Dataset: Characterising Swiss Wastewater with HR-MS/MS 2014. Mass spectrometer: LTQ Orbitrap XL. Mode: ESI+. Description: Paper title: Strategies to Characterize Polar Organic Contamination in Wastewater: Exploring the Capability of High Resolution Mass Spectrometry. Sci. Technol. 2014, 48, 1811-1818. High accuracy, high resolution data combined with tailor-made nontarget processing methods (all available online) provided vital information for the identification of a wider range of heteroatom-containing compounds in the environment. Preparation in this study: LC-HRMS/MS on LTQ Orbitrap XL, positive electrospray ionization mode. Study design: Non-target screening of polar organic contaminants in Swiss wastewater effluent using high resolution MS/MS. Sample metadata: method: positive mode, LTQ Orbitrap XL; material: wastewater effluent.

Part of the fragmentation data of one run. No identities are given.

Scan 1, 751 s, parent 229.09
{"productMz": [98.9051,104.8612,150.9090,154.8391,158.9750,168.9170,172.9850,183.0625,186.9386,197.0353,201.1143,211.0564,212.0895],
 "int": [2,21,100,1,1,2,3,2,4,1,2,11,2]}

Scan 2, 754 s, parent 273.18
{"productMz": [136.9883,146.9588,161.0054,170.8005,176.9796,179.0964,187.1008,189.0142,195.0062,197.0113,199.1064,209.0143,212.9751,215.2017,217.0017,227.1881,229.1750,231.0939,237.1551,255.0556,256.0704,257.9349],
 "int": [5,5,4,4,5,16,4,5,5,39,5,4,6,13,7,17,4,7,5,100,6,5]}

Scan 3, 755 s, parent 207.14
{"productMz": [71.9179,88.9378,94.9618,117.0259,119.1426,123.1431,128.9636,130.8227,131.9137,133.0295,136.9409,144.8774,147.0246,149.0362,150.9297,161.0903,163.0595,165.0233,171.0063,175.0081,188.9070,191.9273],
 "int": [10,24,3,10,5,4,15,4,3,51,9,22,28,15,67,25,5,41,10,21,100,18]}

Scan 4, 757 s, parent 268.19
{"productMz": [97.9300,115.9659,125.9857,135.8209,156.8522,176.1771,182.9802,184.8933,190.9608,193.9459,203.2231,209.1917,212.0671,221.0264,222.0845,232.9219,235.9859,238.8708,240.2078,250.0065,251.0276,253.1676],
 "int": [10,11,12,7,15,6,28,18,11,6,7,19,11,7,18,24,11,12,20,76,100,15]}

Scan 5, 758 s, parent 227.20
{"productMz": [120.9771,127.0294,134.9591,143.0033,148.9334,153.0918,157.0730,158.9002,162.9687,166.9808,168.8616,169.9305,171.0924,173.0621,181.0462,183.1460,184.9978,191.0796,194.9268,195.9214,199.0035,208.9873],
 "int": [6,9,4,7,7,5,6,8,11,8,5,50,11,5,8,4,19,21,20,49,11,100]}

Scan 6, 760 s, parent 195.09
{"productMz": [84.9066,88.9788,106.9460,110.9642,120.8714,123.0103,124.9886,132.9078,135.0728,137.8860,139.1469,141.1526,148.8657,150.9035,152.9825,153.9082,162.9063,164.9511,167.0221,177.0053,177.9034,180.0586],
 "int": [2,19,11,3,6,2,9,20,12,80,3,3,19,4,25,3,72,6,35,100,3,20]}

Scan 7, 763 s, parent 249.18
{"productMz": [119.0120,120.8870,123.0677,125.0786,133.0916,147.0899,161.0315,165.0410,171.0281,174.8341,187.1546,189.1223,191.0807,193.1188,203.1219,207.0191,213.1096,217.1474,221.0038,231.0255,232.0196,234.0517],
 "int": [2,2,2,1,4,2,3,2,2,6,2,14,8,9,11,6,9,2,3,100,34,2]}

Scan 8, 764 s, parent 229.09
{"productMz": [76.9712,98.8959,104.9513,109.0032,128.9569,145.0177,150.8936,154.8795,159.0181,169.0565,171.0740,173.0474,175.9125,183.0817,184.9180,187.0970,193.1237,194.0277,197.0062,201.0619,210.9788,212.0857],
 "int": [2,2,7,2,2,3,100,2,2,4,3,11,14,6,3,15,4,18,3,10,39,12]}

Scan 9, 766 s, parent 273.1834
{"productMz": [156.9151,160.9409,173.0352,178.9953,185.0569,189.0204,197.0132,199.0019,210.9699,213.0806,217.1523,225.0774,227.1251,228.9794,231.0724,237.0266,241.0340,242.2467,243.1537,245.1078,255.0607,255.9881],
 "int": [4,14,4,6,4,8,22,5,4,5,5,5,23,8,3,14,9,5,10,18,100,4]}

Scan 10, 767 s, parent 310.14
{"productMz": [149.9280,186.8725,187.9344,196.0820,220.0397,222.0033,225.0348,226.1933,227.0010,230.0019,250.1405,252.1612,252.7601,254.0974,264.1276,265.1560,266.0454,275.2234,278.2145,282.0887,291.9289,292.8558],
 "int": [7,5,9,4,6,10,5,5,10,4,7,10,7,21,17,10,77,10,46,11,100,26]}

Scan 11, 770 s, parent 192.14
{"productMz": [97.8770,115.9932,118.8553,132.0456,134.1606,137.9382,148.1732,150.0526,156.0518,159.8927,163.9781,174.0033,174.8666,177.1348],
 "int": [3,2,17,1,1,1,1,2,14,4,2,100,4,2]}

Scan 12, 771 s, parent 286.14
{"productMz": [134.1178,134.9527,155.0076,184.0016,187.9926,200.9568,202.0070,214.1117,215.9165,222.0952,225.9753,228.1091,240.2003,242.2264,243.0424,245.1624,250.8281,254.0827,256.1726,258.2587,268.0859,269.0691],
 "int": [4,8,5,8,5,96,4,4,4,18,14,7,11,5,5,10,4,11,6,5,100,10]}

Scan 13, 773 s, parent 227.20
{"productMz": [108.9195,111.0320,120.9612,125.1349,126.8989,149.0928,156.9567,158.8914,163.0631,164.9212,166.8622,169.9266,171.0175,177.1374,182.8818,183.9128,184.9531,191.0330,194.9880,195.8794,199.0712,208.9801],
 "int": [3,4,5,4,10,4,7,7,5,4,8,34,7,4,4,5,14,12,28,31,10,100]}

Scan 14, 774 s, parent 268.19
{"productMz": [90.9001,95.9306,97.9849,115.9519,142.8667,145.0318,154.9729,158.9927,161.1243,175.9512,183.0197,184.0650,190.1805,197.0621,200.1358,222.1715,225.9982,233.1938,236.0858,239.9775,250.0980,251.0321],
 "int": [10,10,15,22,16,12,14,10,15,11,100,12,12,16,12,25,45,20,10,30,33,44]}

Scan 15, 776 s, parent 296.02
{"productMz": [77.9591,109.9315,153.8965,156.8028,159.9525,186.1512,214.0419,215.0492,250.0185],
 "int": [2,2,2,2,2,2,10,100,13]}

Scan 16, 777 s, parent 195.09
{"productMz": [89.0581,95.0081,106.9503,110.0128,110.9766,120.9148,125.1445,127.0540,133.0057,134.9324,137.8560,138.9912,148.9170,151.0957,152.9965,159.0359,162.9835,165.0244,166.9823,176.9169,177.9347,179.9603],
 "int": [12,6,5,7,8,19,5,4,27,12,58,13,12,5,11,4,17,16,34,100,7,17]}

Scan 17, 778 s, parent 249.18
{"productMz": [108.9799,133.0212,146.8884,160.8645,165.0647,166.9594,175.0547,177.0989,178.9597,187.1774,189.1365,191.0911,193.0182,203.0907,205.0003,207.1118,212.9023,217.0926,220.9915,230.9910,232.0477,234.1292],
 "int": [2,5,6,4,2,2,8,1,2,1,15,4,9,13,6,6,3,3,6,100,31,4]}

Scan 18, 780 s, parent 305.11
{"productMz": [111.0730,121.9454,123.0707,152.9072,155.1086,168.9018,185.0286,192.9804,203.0392,212.0591,213.2166,245.0892,246.9804,257.1787,257.8994,259.0298,261.0948,262.9862,269.0759,277.0020,287.0577,290.0732],
 "int": [2,19,5,48,2,100,2,2,2,5,21,3,4,4,2,6,6,3,2,10,35,3]}

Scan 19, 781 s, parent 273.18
{"productMz": [159.0279,161.1308,172.8805,178.8886,189.0712,197.0632,198.9519,199.9847,202.9899,211.0193,213.1486,215.1685,217.0570,225.1019,226.8984,228.9551,237.0345,243.0376,245.0221,254.9873,256.0355,258.2034],
 "int": [4,5,6,5,10,8,7,3,7,9,6,7,11,11,6,10,10,17,6,100,7,4]}

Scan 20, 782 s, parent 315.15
{"productMz": [154.1083,170.0854,186.1647,283.1160],
 "int": [54,100,5,2]}

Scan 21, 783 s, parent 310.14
{"productMz": [153.0466,154.0342,159.8998,168.9668,169.9848,194.1508,197.1419,225.1729,241.9038,252.1171,252.9501,254.2614,264.2379,265.9720,274.2349,278.1771,282.1996,292.0992,293.0303,294.0034,295.2043,296.1525],
 "int": [49,22,9,100,80,12,13,11,8,15,8,16,52,50,8,86,38,96,16,13,12,10]}

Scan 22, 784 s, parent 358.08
{"productMz": [110.9753,138.9430,173.9152,201.9783,228.1449,267.0068,287.9785,295.0637,312.0294,313.7923,323.0188,339.9358,340.9123],
 "int": [7,16,99,3,3,2,3,4,5,3,10,6,100]}

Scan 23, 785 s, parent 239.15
{"productMz": [88.9826,91.0524,105.0197,121.0015,132.9288,146.9724,150.8444,152.9492,156.9595,158.0620,177.0853,182.1028,183.0288,193.0567,194.9533,196.0340,196.9950,203.0372,206.1305,206.9560,211.0004,220.9282],
 "int": [2,6,3,4,11,2,4,3,3,2,8,14,4,12,10,3,14,6,3,10,5,100]}

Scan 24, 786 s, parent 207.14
{"productMz": [71.9291,88.9532,95.0368,108.8658,118.9385,120.9612,123.0074,129.0745,131.9486,133.0217,137.0025,144.9959,147.0222,149.0527,150.9690,161.0438,163.0828,165.0946,171.0415,178.9573,189.0128,191.9676],
 "int": [6,8,10,7,14,6,26,9,9,31,11,11,13,11,53,12,12,24,12,23,100,23]}

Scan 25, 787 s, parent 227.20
{"productMz": [109.0412,120.9483,126.9644,143.1138,149.0458,156.8819,158.8425,165.0495,166.9357,168.9132,169.9978,170.9504,177.1904,181.0816,184.9863,191.1396,195.0105,195.9325,198.9046,208.9870,210.1418,211.9638],
 "int": [3,3,3,5,6,9,9,11,8,4,49,12,6,7,11,11,29,48,14,100,3,3]}

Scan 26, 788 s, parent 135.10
{"productMz": [59.0303,80.9167,89.0325,89.9119,90.9856,92.9063,103.0005,106.8935,116.9275,118.9947],
 "int": [12,4,7,23,17,38,66,100,18,15]}

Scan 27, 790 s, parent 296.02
{"productMz": [214.0417,215.0495,250.0184],
 "int": [15,100,13]}

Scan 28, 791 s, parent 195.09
{"productMz": [88.8770,95.0267,96.8953,106.9961,109.1400,111.0146,121.0688,123.1025,124.9607,132.9095,137.0934,137.8661,149.0430,151.0186,152.9848,159.0517,163.0440,164.9672,167.0408,176.9945,178.0260,179.9525],
 "int": [30,5,6,11,4,7,10,3,4,19,3,78,18,7,6,5,23,4,24,100,3,16]}

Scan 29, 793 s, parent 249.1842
{"productMz": [121.0767,133.0432,146.9449,149.1051,151.0158,152.9510,163.1246,164.9929,166.8182,175.0073,179.0607,187.0399,189.0858,190.9658,193.1765,203.0554,205.0909,206.9572,213.0789,220.9634,231.0229,232.0148],
 "int": [5,5,6,2,2,4,3,3,2,5,6,5,22,6,4,16,4,11,6,3,100,28]}

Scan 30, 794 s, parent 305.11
{"productMz": [111.0101,149.0357,153.0015,168.9387,187.0253,189.0749,207.0352,208.9697,212.1868,213.2494,219.9523,241.2586,245.0145,257.2341,259.1007,262.3125,263.0947,269.1903,273.0980,277.0684,287.1765,290.0196],
 "int": [6,9,45,100,3,7,4,4,11,15,3,5,9,12,11,4,7,13,8,7,61,4]}

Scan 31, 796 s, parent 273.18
{"productMz": [94.9758,112.9819,124.8784,156.9636,160.9397,168.9732,172.8960,183.1515,195.1229,197.0058,199.0541,211.0994,212.9104,217.1243,225.1990,226.9804,237.1678,243.1126,245.0426,254.9946,255.9796,257.9492],
 "int": [3,4,3,4,5,6,5,3,4,5,9,5,15,22,22,21,3,15,6,100,11,6]}

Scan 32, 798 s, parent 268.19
{"productMz": [109.8486,122.0366,124.1436,132.9242,137.0454,157.1625,161.1264,161.9928,170.9908,176.0866,183.1385,185.0543,190.1047,196.9032,212.0455,218.2056,226.0903,233.1121,240.1475,250.0552,251.1441,253.0494],
 "int": [47,18,45,25,20,20,27,24,35,20,35,40,21,30,19,26,43,16,29,100,51,34]}

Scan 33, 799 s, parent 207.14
{"productMz": [71.9450,88.9806,94.9726,97.0583,119.0528,123.0260,129.0089,132.9229,136.9458,145.1400,147.0414,149.0218,150.9643,161.0527,163.1160,165.0524,171.1694,174.9822,175.8610,179.0193,188.9782,192.0712],
 "int": [15,34,13,9,13,23,14,46,12,16,34,17,63,20,6,23,7,17,5,20,100,33]}

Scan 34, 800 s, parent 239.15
{"productMz": [77.9951,89.0488,91.0809,108.8659,120.9567,133.0819,134.9714,136.8451,146.9645,150.9851,153.9574,154.9032,170.8952,176.9754,182.0414,183.1641,192.8908,195.1462,197.0068,206.9459,211.1361,221.0611],
 "int": [9,4,7,7,8,9,5,8,5,4,5,6,4,16,23,8,7,14,10,7,7,100]}

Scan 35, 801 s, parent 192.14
{"productMz": [97.9177,115.9627,118.8921,121.9948,128.1160,133.9199,135.0451,136.0555,148.8713,150.0193,156.0579,159.9439,174.0151,174.8564],
 "int": [3,3,15,2,1,1,3,8,1,3,10,4,100,2]}

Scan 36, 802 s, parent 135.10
{"productMz": [72.9197,93.0260,101.9167,102.9337,106.9471,116.8923,119.9167],
 "int": [13,27,3,100,62,19,4]}

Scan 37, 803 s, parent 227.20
{"productMz": [109.0899,125.0946,126.9939,129.0231,153.0083,157.1013,164.8854,167.0574,169.1188,169.9678,171.0094,177.1011,181.0264,183.9532,185.0355,191.1037,194.9825,195.9792,199.0293,209.0499,209.9615,212.2048],
 "int": [4,4,5,3,3,5,2,4,7,56,13,7,11,5,14,18,42,56,14,100,8,2]}

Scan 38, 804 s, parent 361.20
{"productMz": [62.0098,73.9408,113.1060,114.0693,187.8242,276.8049,283.3497,361.1994],
 "int": [22,24,24,24,29,22,23,100]}

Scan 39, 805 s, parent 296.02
{"productMz": [131.0872,151.1255,156.9311,195.1431,207.9822,214.0416,215.0495,216.0296,250.0196,267.3029],
 "int": [5,4,4,3,4,15,100,4,11,4]}

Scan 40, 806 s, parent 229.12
{"productMz": [104.8996,129.0916,144.9595,146.9976,150.8968,155.0024,158.9272,161.1332,169.1278,171.1216,173.0983,176.0638,183.0496,184.8264,187.0523,193.0131,193.9496,196.9623,198.9561,200.8932,210.9729,211.9791],
 "int": [14,5,4,12,37,6,6,5,12,5,18,4,9,9,19,13,7,10,6,16,100,9]}

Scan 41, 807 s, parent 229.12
{"productMz": [97.0838,104.9564,116.9911,129.9619,147.0038,150.9373,154.8831,158.8814,166.9035,168.9948,170.7920,173.0239,175.8931,182.8433,185.0257,186.9827,193.1158,194.0742,197.0966,201.0130,211.0183,211.9127],
 "int": [4,13,8,6,10,67,7,6,9,11,7,20,11,8,5,28,10,10,7,14,100,17]}

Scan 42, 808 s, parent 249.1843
{"productMz": [109.0660,119.0125,132.9869,146.9258,148.9141,152.8831,160.9570,163.1852,167.0132,173.0217,175.0464,179.0641,187.1499,189.0472,191.0411,192.9491,202.9946,207.0930,213.0004,231.0187,232.1412,232.9756],
 "int": [5,3,5,12,3,7,5,3,4,4,6,3,4,25,4,11,18,9,7,100,4,4]}

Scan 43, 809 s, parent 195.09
{"productMz": [81.0452,85.9032,88.9867,95.0963,96.9280,107.0777,108.9800,111.0791,121.0762,124.9708,133.0064,134.9997,137.0058,137.9220,139.0486,149.0422,150.9663,152.9591,162.8432,166.9892,176.9347,178.2224],
 "int": [4,3,23,3,8,10,5,6,3,9,24,10,6,53,8,12,7,9,12,14,100,6]}

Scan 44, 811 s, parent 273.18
{"productMz": [103.9373,104.9960,161.0208,169.0149,179.0201,179.9555,185.0927,199.0774,211.0453,212.9668,215.2409,217.1405,225.0484,227.0304,229.0319,231.1115,237.1894,241.9858,243.0356,244.9846,254.9607,256.0005],
 "int": [20,8,8,6,13,97,12,19,29,24,5,10,43,52,18,12,5,9,6,15,100,15]}

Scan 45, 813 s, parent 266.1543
{"productMz": [109.9250,135.9934,143.0363,150.0875,162.0811,168.8982,183.0003,185.0090,197.0830,198.0413,208.8351,211.0674,211.9972,218.2248,222.9380,225.9230,233.0786,236.0387,240.0256,247.8977,250.1445,253.0992],
 "int": [45,46,18,25,23,18,36,23,18,21,29,21,22,45,24,20,22,27,57,22,100,56]}

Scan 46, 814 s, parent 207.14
{"productMz": [88.9853,95.0801,104.9816,106.9171,109.0059,118.9679,120.9715,123.0500,129.0515,131.8849,132.9642,137.0814,145.0168,146.9149,148.9641,151.0618,161.0996,164.9222,174.8769,178.8503,188.9504,192.0747],
 "int": [13,6,5,6,5,5,5,32,12,5,33,8,10,12,18,43,13,12,15,12,100,10]}

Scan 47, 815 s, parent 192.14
{"productMz": [98.0193,116.0390,118.9501,120.9360,122.0709,134.9482,136.0417,150.0405,155.9427,160.0012,164.0455,174.0224,174.9179],
 "int": [2,3,17,1,1,2,3,2,13,5,1,100,3]}

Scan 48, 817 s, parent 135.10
{"productMz": [72.9167,88.9167,92.9704,106.9060,117.0361,119.0833,120.0833],
 "int": [4,5,14,100,11,5,5]}

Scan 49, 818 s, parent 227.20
{"productMz": [100.0112,120.9785,125.0684,126.9781,141.0331,142.9687,153.1004,157.0593,158.8565,167.0165,169.1963,169.9597,171.0715,181.1064,183.0688,184.9563,191.0339,195.0294,195.9340,199.0567,208.9425,211.9843],
 "int": [5,7,7,4,6,9,6,9,8,11,4,68,12,13,5,15,22,32,53,5,100,14]}

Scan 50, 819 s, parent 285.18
{"productMz": [98.8977,124.9540,143.1122,147.0518,160.8956,172.8569,186.8208,196.9999,198.9869,211.0863,213.0292,215.0947,222.8516,225.0900,226.9514,229.0767,239.1221,241.0126,243.0023,248.9088,256.9550,267.0633],
 "int": [6,19,7,7,14,8,23,8,7,5,7,5,100,14,8,10,10,8,24,5,5,83]}

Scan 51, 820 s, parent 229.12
{"productMz": [95.1035,98.8915,104.9715,117.0366,119.0760,132.9813,136.9801,150.9043,155.1116,159.0598,169.0707,172.9668,182.9132,185.1169,187.0547,193.1823,194.2395,196.9417,198.0100,201.0508,211.0039,211.9184],
 "int": [11,6,18,10,10,13,11,70,10,16,10,35,6,21,33,13,7,15,8,16,100,13]}

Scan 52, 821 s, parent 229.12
{"productMz": [80.9969,95.0754,130.8719,133.0268,146.8248,150.9869,155.0110,159.0414,167.0357,168.9049,173.0736,175.8590,182.9513,185.0261,186.9585,193.0058,194.1162,197.0420,198.9740,200.9801,211.0390,211.9726],
 "int": [9,9,7,7,11,64,10,8,8,19,50,6,21,23,49,20,11,21,8,6,100,23]}

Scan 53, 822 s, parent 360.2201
{"productMz": [166.8807,173.2080,174.0291,215.9545,240.9270,241.9617,247.9503,253.2398,266.0737,277.1924,284.8842,286.1114,299.0833,301.7040,316.0868,324.7749,326.2749,327.1997,330.2226,344.2777,345.0786,353.1300],
 "int": [3,4,37,5,13,3,3,9,21,24,6,7,3,10,10,13,58,69,6,98,100,16]}

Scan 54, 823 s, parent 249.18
{"productMz": [132.8594,135.0309,137.0492,147.0257,148.9018,161.1424,165.1037,173.0019,175.0529,187.0627,188.9986,190.9511,192.9794,203.0008,205.0086,206.9989,213.0905,216.9514,221.0687,231.0583,232.0355,233.0798],
 "int": [3,1,3,3,1,1,3,4,4,3,12,4,61,9,4,7,2,3,3,100,3,9]}

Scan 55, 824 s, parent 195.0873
{"productMz": [80.9244,89.0277,95.0139,96.9860,106.9860,108.9856,110.0756,110.9619,121.0219,125.1326,132.9917,135.0481,135.9372,137.8561,139.0052,149.0013,152.9699,162.8939,164.9436,166.9261,176.9214,178.0377],
 "int": [6,24,7,21,6,4,4,13,7,6,26,22,4,93,11,24,11,37,7,10,100,4]}

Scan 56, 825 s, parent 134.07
{"productMz": [87.9167,90.9605,101.9034,115.8686,119.8333],
 "int": [4,12,100,37,8]}

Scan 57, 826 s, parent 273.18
{"productMz": [86.8901,104.0447,145.9626,166.7960,171.0674,173.1937,174.9825,179.0195,180.0538,197.0504,199.0106,211.0946,212.9472,214.8915,224.9855,227.1165,229.0823,240.9678,245.1775,255.0422,256.0491,257.8636],
 "int": [4,6,4,4,5,5,10,6,9,6,6,10,6,6,20,14,7,11,8,100,7,5]}

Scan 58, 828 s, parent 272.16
{"productMz": [85.9422,97.8863,111.9605,119.0079,133.0160,138.0975,145.0820,154.0707,166.0001,178.9588,187.0358,199.0677,209.0677,215.0706,215.9074,225.9023,230.0184,240.1547,243.2012,244.1018,254.0682,254.8764],
 "int": [40,6,12,18,6,5,16,5,54,100,32,19,5,8,15,7,11,5,5,4,27,15]}

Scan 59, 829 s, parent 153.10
{"productMz": [59.0342,67.0373,70.9167,80.8936,81.9668,84.0071,93.0470,95.0276,96.9877,107.1278,107.8678,108.8845,110.0828,110.9558,120.9439,124.0872,124.9543,134.9004,135.9719],
 "int": [5,2,1,7,3,7,19,35,5,12,3,6,6,9,88,5,19,100,31]}

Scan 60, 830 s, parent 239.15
{"productMz": [77.9859,86.9001,89.0564,94.9980,109.0090,119.0199,121.0224,123.0423,132.8520,165.0155,168.9882,171.0279,177.0443,182.0058,182.9231,195.0990,196.9855,203.0967,207.0111,209.0748,211.1113,221.0319],
 "int": [9,7,18,8,8,15,8,11,29,11,7,7,19,38,16,16,22,19,23,7,11,100]}
